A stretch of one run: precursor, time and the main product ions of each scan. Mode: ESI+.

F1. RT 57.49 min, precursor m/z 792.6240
strong (>30%): 184.014 184.969 186.091 651.605
medium (5-30%): 749.585
weak (<5%): 187.033 188.122 435.255 479.544 506.314 522.621 526.625 630.917 655.788 694.382 750.483

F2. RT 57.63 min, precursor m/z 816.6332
strong (>30%): 183.984
medium (5-30%): 185.020 186.026 675.631 773.588
weak (<5%): 504.448 693.638

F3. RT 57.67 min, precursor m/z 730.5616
strong (>30%): 339.289 340.292 341.294
medium (5-30%): 97.101 292.300 293.302 390.275 391.279 392.282
weak (<5%): 95.086 109.101 111.116 121.101 122.104 135.117 136.120 265.251 294.307

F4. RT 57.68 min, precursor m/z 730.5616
strong (>30%): 390.263 391.248 392.275
medium (5-30%): 339.287 340.256 341.263 589.557 712.562

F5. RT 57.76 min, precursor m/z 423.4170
strong (>30%): 369.373 423.417
medium (5-30%): 331.360
weak (<5%): 109.026 121.122 135.106 151.134 179.060 209.105 219.221 223.207 241.148 248.198 261.282 265.301 367.316 370.055 405.492

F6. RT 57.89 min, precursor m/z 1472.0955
strong (>30%): 392.384 579.560 720.684 752.621
medium (5-30%): 361.397 484.423 611.581 735.065 754.010 821.802 970.878 1429.004
weak (<5%): 753.384 1410.963

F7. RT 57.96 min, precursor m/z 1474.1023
strong (>30%): 392.351 579.617 580.557 581.595 720.599 721.660 752.526 753.631 754.621
medium (5-30%): 361.109 362.294 393.312 484.276 613.586 722.704 771.452 971.810 972.824

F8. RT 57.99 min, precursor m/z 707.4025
strong (>30%): 321.982 333.322 351.268 690.490
medium (5-30%): 184.059 371.089 587.425 609.618 688.784 689.787
weak (<5%): 277.226

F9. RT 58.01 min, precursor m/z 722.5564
strong (>30%): 581.597
medium (5-30%): 579.622 580.590
weak (<5%): 184.139 677.550 704.407 705.895

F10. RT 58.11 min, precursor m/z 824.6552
strong (>30%): 184.073 264.268
medium (5-30%): 185.076 252.268 644.630
weak (<5%): 186.076 282.279 646.639

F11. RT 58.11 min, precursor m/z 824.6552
strong (>30%): 644.745 662.734
medium (5-30%): 646.759
weak (<5%): 184.043 264.250 398.329 590.831 632.615 806.773 807.466

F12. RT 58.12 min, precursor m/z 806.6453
strong (>30%): 184.073 262.253 264.268
medium (5-30%): 250.252 252.268 282.279 626.586 628.601
weak (<5%): 95.085 109.101 121.101 135.116 266.284 280.263 614.586

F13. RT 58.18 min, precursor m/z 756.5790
strong (>30%): 615.603 697.526
medium (5-30%): 390.285 391.278 613.737 614.599 658.557 737.779 738.657
weak (<5%): 366.411 367.423 573.510 576.722 657.586 659.411

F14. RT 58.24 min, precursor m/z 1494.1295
strong (>30%): 605.581 606.577 607.570 746.557 747.548
medium (5-30%): 748.558

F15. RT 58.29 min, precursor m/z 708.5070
strong (>30%): 496.268 551.328 552.331 608.393
medium (5-30%): 495.265 607.390 664.456
weak (<5%): 440.206

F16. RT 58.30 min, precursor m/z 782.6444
strong (>30%): 184.073
medium (5-30%): 125.000 262.252 263.256 264.258
weak (<5%): 146.981 250.252 251.255

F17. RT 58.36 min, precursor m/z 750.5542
strong (>30%): 607.659 608.648 609.615 707.502
medium (5-30%): 364.223 390.293 606.564 663.493
weak (<5%): 361.278 366.369 386.329 387.273 412.203 605.767 627.703 708.492 732.534 733.573

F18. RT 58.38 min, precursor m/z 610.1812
strong (>30%): 285.009 355.069
medium (5-30%): 149.044 221.084 239.094 281.050 299.061 400.984 415.035 418.995
weak (<5%): 167.055 225.042 266.998 344.976 489.055

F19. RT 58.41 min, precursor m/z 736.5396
strong (>30%): 184.078 259.321 553.565 558.745 638.593 677.757
medium (5-30%): 266.326 293.307 295.366 297.343 389.192 435.307 446.361 474.694 543.303 611.500 629.871 702.558

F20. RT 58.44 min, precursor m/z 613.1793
strong (>30%): 149.044 221.084 285.009 286.009 287.006 355.069 356.069 357.066 358.067
medium (5-30%): 222.084 223.081 239.094 282.051 288.006 299.061 300.061 301.058 403.983

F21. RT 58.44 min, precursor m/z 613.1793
strong (>30%): 357.111 358.056 594.615
medium (5-30%): 355.233 356.192 595.800
weak (<5%): 201.247 281.323 358.716 371.976 452.105 580.212

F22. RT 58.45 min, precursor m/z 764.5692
strong (>30%): 184.073 264.268
medium (5-30%): 102.128 185.076 252.268 282.279
weak (<5%): 125.000 186.078

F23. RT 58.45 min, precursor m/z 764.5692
strong (>30%): 264.235 584.595 602.607
medium (5-30%): 184.007 586.618 623.505
weak (<5%): 184.988 338.325 572.584

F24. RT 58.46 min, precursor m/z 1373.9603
strong (>30%): 751.598 769.411 808.524
medium (5-30%): 422.276 543.402 668.619 734.325 762.560 765.542 777.883 809.529 1009.860 1073.743 1309.864 1313.063 1313.988 1329.742 1356.971

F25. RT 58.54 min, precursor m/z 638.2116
strong (>30%): 620.685
medium (5-30%): 283.326 311.291 355.060 367.361 431.387 582.373 621.696
weak (<5%): 281.178 578.351 581.399 593.202 608.743

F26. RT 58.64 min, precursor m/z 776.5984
strong (>30%): 184.099 392.272 733.549
medium (5-30%): 385.271 414.224 483.189 613.760 653.626 731.363 758.693
weak (<5%): 248.124 305.369 352.176 626.390 635.580 678.865 720.771

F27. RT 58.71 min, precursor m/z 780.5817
strong (>30%): 388.288 390.305 391.342 392.287 393.336 394.330 762.617
medium (5-30%): 387.292 389.335 418.375 600.703 618.698 639.634
weak (<5%): 363.380 364.328 442.348 588.568 602.590

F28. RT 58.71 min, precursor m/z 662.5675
strong (>30%): 551.379 607.575
medium (5-30%): 217.093 388.217 552.038 565.421 603.378
weak (<5%): 224.264 632.851

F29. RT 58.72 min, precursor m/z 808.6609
strong (>30%): 184.073
medium (5-30%): 185.077 186.078 264.268
weak (<5%): 124.999

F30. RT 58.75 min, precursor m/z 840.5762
strong (>30%): 184.042 660.790
medium (5-30%): 207.933 393.239 524.724 556.285 575.626 654.970 655.671 658.671 659.783 661.780 662.756 677.901 678.786 717.517 753.726 821.915

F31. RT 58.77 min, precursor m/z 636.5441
strong (>30%): 313.292 314.239 315.378 618.591 619.564
medium (5-30%): 270.210 287.181 288.239 340.065 363.277 538.045 572.625 573.638 580.418 591.577 601.553
weak (<5%): 581.469 600.488

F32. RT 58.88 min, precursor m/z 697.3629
strong (>30%): 323.309 680.292
medium (5-30%): 305.292 311.368 339.998 599.507
weak (<5%): 312.296 641.405 678.835

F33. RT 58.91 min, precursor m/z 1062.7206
strong (>30%): 412.255 424.147 460.180 498.444
medium (5-30%): 293.109 344.149 403.342 480.370 500.208 605.808 641.594 705.628 767.667 948.234 958.116 972.827 1004.877 1044.727

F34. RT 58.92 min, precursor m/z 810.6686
strong (>30%): 751.519 810.663
medium (5-30%): 627.554
weak (<5%): 183.991 630.642 792.695

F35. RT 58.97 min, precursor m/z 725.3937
strong (>30%): 627.733 681.635
medium (5-30%): 269.121 311.297 325.678 351.401 361.378 395.386 412.314 413.154 441.421 459.704 545.503 569.438 583.616 602.481 635.799 682.486

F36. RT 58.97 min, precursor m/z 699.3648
strong (>30%): 323.279 324.402 325.295 682.266
medium (5-30%): 305.195 339.979 341.932 680.546
weak (<5%): 306.332 340.945

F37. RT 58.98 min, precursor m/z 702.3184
strong (>30%): 313.273 339.288 702.320
medium (5-30%): 266.284 311.257 364.260 390.275
weak (<5%): 95.086 109.101 135.116 139.116 149.131 170.886 265.251 291.183 337.822 427.852 442.968

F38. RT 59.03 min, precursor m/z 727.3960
strong (>30%): 484.528 564.754 572.735 628.667 629.423 682.433 683.336
medium (5-30%): 282.267 421.989 502.476 546.612 607.701 680.932

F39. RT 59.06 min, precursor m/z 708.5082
strong (>30%): 588.498 610.891 671.535
medium (5-30%): 289.154 373.310 425.929 541.726 597.624 605.512 648.783 665.764

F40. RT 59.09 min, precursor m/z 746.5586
strong (>30%): 184.076 605.670
medium (5-30%): 463.427 464.294 465.410 477.412 491.509 492.908 507.414 509.552 546.417 604.635 648.345 649.706 674.314 704.716
weak (<5%): 421.450 606.542

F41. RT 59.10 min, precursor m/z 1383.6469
strong (>30%): 639.827 731.386 732.365 742.802 779.566 1113.752 1127.906 1258.402 1365.583
medium (5-30%): 436.155 611.393

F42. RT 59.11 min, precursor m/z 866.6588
strong (>30%): 183.969 866.668
weak (<5%): 524.455 582.326 681.588

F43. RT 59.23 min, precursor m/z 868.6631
strong (>30%): 183.987
medium (5-30%): 184.990 186.019 584.372 661.755 683.706 781.688
weak (<5%): 207.922 583.367 685.582 770.723 805.795 809.553 810.596

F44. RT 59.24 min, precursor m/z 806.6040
strong (>30%): 497.313 551.453
medium (5-30%): 391.328 498.352 552.406 627.620
weak (<5%): 390.328 418.427 523.513 579.441 645.687 666.700

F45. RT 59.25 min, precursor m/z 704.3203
strong (>30%): 392.357 563.664
medium (5-30%): 313.370 319.225 340.291 365.354 390.290 391.352 423.300 518.293 536.646 559.534 656.964 659.729 685.544 686.602
weak (<5%): 513.707 606.445

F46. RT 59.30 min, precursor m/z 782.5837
strong (>30%): 497.332 498.327 526.415 641.634 723.547
medium (5-30%): 184.116 364.356 365.334 418.464 419.392 499.285 525.402 599.600 602.722 620.703 764.632
weak (<5%): 469.434

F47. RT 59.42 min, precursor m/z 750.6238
strong (>30%): 183.974
medium (5-30%): 184.955 185.990 364.244 390.330 609.656 707.508
weak (<5%): 340.065 361.277 365.233 386.297 387.252 732.599

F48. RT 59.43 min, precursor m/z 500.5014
strong (>30%): 181.059 267.907 428.369 439.530 441.481
medium (5-30%): 206.171

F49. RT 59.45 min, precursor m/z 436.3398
strong (>30%): 271.194 338.363 391.261 433.274
medium (5-30%): 264.279 326.230 417.418

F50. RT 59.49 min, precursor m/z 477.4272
strong (>30%): 459.521
medium (5-30%): 190.164 211.148 225.156 264.175 321.296 333.363 343.322 429.158 441.494 443.496 458.224 460.310
weak (<5%): 221.226 347.301

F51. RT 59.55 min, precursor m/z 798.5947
strong (>30%): 184.122 618.755 739.621 755.708
medium (5-30%): 262.211 297.263 530.431 615.462 616.760 617.719 635.783 636.629 645.512 657.687 675.020 756.502 778.775 781.023

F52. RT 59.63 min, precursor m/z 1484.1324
strong (>30%): 780.654
medium (5-30%): 389.442 392.297 621.662 704.824 735.949 748.941 761.480 873.600 876.540 921.605 954.875 1030.917 1424.004 1425.064
weak (<5%): 703.759

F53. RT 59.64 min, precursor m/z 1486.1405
strong (>30%): 392.348 780.686 781.621 782.596
medium (5-30%): 389.324 390.329 393.330 639.624 640.615 641.589 704.553 705.674 706.621 954.812 955.766 956.915 1031.869 1032.789

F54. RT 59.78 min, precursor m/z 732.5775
strong (>30%): 184.073 367.320 368.323 369.326
medium (5-30%): 339.288 340.291 341.296 364.259 365.263 366.266
weak (<5%): 266.281 314.277 714.559

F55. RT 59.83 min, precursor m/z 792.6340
strong (>30%): 183.999 184.985
medium (5-30%): 186.009 651.551

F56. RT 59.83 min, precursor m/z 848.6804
strong (>30%): 184.073
medium (5-30%): 167.979
weak (<5%): 112.840 181.878 207.222 214.895 337.763 399.205 446.249 542.500 558.002 604.493 628.206 739.224 821.257

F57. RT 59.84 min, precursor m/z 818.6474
strong (>30%): 184.073
medium (5-30%): 185.077 186.077 818.647
weak (<5%): 125.000

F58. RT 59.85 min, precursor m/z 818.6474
strong (>30%): 184.021 818.659
medium (5-30%): 184.992 775.612
weak (<5%): 185.996 525.372 633.698 677.588

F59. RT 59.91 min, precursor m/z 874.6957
strong (>30%): 689.691 814.657 856.930
medium (5-30%): 434.847 507.444 517.400 536.603 562.557 633.653 668.678 686.354 692.669 716.844 787.502 811.933 815.635 818.732 842.915

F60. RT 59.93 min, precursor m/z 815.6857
strong (>30%): 184.000
medium (5-30%): 185.072 186.112 717.660 756.630 797.771
weak (<5%): 673.556 674.652 715.428 781.712

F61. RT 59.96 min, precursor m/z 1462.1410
strong (>30%): 730.642 731.603 732.568
medium (5-30%): 339.274 340.345 364.359 365.293 367.362 392.366 393.317 589.634 590.620 591.718 953.931 954.941 981.903 983.009
weak (<5%): 713.561

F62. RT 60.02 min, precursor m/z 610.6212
strong (>30%): 221.083 285.009 355.069
medium (5-30%): 106.863 122.904 149.044 155.069 239.094 281.048 283.264 299.061 344.975 357.696 374.991 400.985

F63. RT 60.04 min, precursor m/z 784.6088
strong (>30%): 184.073
medium (5-30%): 146.981 185.076 264.267 265.271 579.533 601.510 643.590
weak (<5%): 91.053 95.086 97.102 124.999 186.077 207.999 252.266 266.272 358.310 359.312

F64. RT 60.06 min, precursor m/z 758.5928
strong (>30%): 661.598
medium (5-30%): 313.222 367.226 427.444 447.267 491.275 601.525 619.542 699.366 740.609

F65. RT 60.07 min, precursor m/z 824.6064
strong (>30%): 683.608
medium (5-30%): 183.983

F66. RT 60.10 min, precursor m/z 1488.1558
strong (>30%): 390.266 392.325 730.599 731.629 732.669 756.780 757.734 758.681
medium (5-30%): 367.417 391.273 393.371 590.707 617.579 979.848 980.763 1006.910 1007.946 1346.949

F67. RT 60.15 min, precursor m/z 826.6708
strong (>30%): 184.073 685.609
medium (5-30%): 95.085 120.966 164.008 185.076 487.218 683.601 770.314 783.531
weak (<5%): 97.101 109.115 261.929 354.430 463.150 620.134

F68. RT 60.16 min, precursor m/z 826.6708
strong (>30%): 685.648
medium (5-30%): 184.095 683.749 684.936 783.680 809.803
weak (<5%): 505.182 646.791 664.724 704.133 808.863

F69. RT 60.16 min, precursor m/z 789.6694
strong (>30%): 184.132
medium (5-30%): 185.056 533.747 547.679 567.643 771.806
weak (<5%): 186.120

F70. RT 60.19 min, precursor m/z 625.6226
strong (>30%): 339.383 567.696 607.609
medium (5-30%): 181.095 204.189 283.266 285.287 311.367 343.270 345.363 356.173 369.223 370.068 492.561 562.535 565.826 566.643 569.022

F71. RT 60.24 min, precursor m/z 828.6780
strong (>30%): 687.647 785.636 810.713
medium (5-30%): 184.018 648.640 685.707 686.690 705.779 769.422 811.660
weak (<5%): 462.023 511.460 643.761 645.453 666.859 699.270 748.541 786.587

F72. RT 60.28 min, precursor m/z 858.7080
strong (>30%): 207.997 264.268 602.583
medium (5-30%): 120.965 184.073 252.268 282.279 590.583 620.592 651.526 673.515
weak (<5%): 413.878 450.002 611.505 707.703 728.261 736.214 810.617

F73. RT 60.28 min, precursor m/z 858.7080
strong (>30%): 673.532 782.706
medium (5-30%): 620.715 760.658 771.593 800.753
weak (<5%): 207.987 519.327 638.804 651.857 691.445 772.444 800.146 840.844

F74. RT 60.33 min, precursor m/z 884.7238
strong (>30%): 264.268
medium (5-30%): 138.901 184.073 252.268 579.631 593.989 616.605 628.603 630.616 646.611 850.329
weak (<5%): 193.786 216.148 232.028 277.844 418.973 684.610 697.802

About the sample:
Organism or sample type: Mus musculus
Acquired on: LTQ Orbitrap Velos
Study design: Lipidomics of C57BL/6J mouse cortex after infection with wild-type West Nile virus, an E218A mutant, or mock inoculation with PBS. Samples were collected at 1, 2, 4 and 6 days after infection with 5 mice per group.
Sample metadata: treatment: mock (PBS); strain: C57BL/6J; time: 4 days; material: brain cortex; method: LC-MS/MS lipidomics, positive mode, C18 150 mm; extract: MPLEx chloroform/methanol, lipid phase
Dataset: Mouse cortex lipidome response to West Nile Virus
